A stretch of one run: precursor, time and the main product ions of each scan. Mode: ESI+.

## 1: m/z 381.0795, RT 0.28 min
Tall (> 25 %): 381.078
Medium (5–25 %): 181.010,282.030,116.070,340.131,345.046,221.074,361.132
Short (≤ 5 %): 366.997

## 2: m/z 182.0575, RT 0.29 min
Tall (> 25 %): 182.058,141.959,159.969
Medium (5–25 %): 115.954,148.972,130.970,90.947,120.961,164.956,89.004

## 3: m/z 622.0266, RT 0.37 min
Tall (> 25 %): 622.025
Medium (5–25 %): 228.909,540.000,455.982,331.963,311.947,248.919,587.578,247.931,269.941

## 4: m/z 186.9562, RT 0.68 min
Tall (> 25 %): 163.940,128.953,181.950,145.929
Medium (5–25 %): 145.940,118.943,169.964,168.097,159.973,160.967

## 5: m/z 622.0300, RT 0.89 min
Tall (> 25 %): 622.027
Medium (5–25 %): 558.017,411.978,432.752,245.927,228.913,393.961,420.917,267.948,243.942

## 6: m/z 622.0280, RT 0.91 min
Tall (> 25 %): 622.028
Medium (5–25 %): 558.006,247.938,331.948,540.000,455.999,353.961,613.038,223.910,289.939

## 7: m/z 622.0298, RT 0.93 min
Tall (> 25 %): 622.032
Medium (5–25 %): 539.999,558.031,569.057,477.944,284.943,265.942
Short (≤ 5 %): 164.962,270.009,331.007

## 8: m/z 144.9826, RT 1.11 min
Tall (> 25 %): 121.967,144.981,131.962
Medium (5–25 %): 123.965,132.967,143.011
Short (≤ 5 %): 133.958,125.974

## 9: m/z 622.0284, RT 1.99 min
Tall (> 25 %): 622.030
Medium (5–25 %): 607.173,540.008,487.118,270.915,351.956,362.397
Short (≤ 5 %): 247.930,451.101,455.990

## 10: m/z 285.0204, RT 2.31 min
Tall (> 25 %): 156.012,108.044
Medium (5–25 %): 157.021,81.072,222.084,143.033
Short (≤ 5 %): 155.985,92.047,108.018,105.035

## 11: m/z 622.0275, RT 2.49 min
Tall (> 25 %): 622.029
Medium (5–25 %): 540.007,225.929,460.234,393.981,596.537,501.078,478.987,418.887,342.777

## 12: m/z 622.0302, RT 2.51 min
Tall (> 25 %): 622.029
Medium (5–25 %): 288.932,270.921,333.957,434.084,415.799,384.421,469.897,292.917,274.924

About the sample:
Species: Citrus sinensis
Mass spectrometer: maXis 4G
Preparation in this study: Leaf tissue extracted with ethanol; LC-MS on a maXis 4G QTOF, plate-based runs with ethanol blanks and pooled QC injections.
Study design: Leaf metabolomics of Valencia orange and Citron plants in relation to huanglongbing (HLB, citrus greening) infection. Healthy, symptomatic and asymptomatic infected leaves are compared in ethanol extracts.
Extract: ethanol
Material: leaf
Strain: Valencia orange
Project: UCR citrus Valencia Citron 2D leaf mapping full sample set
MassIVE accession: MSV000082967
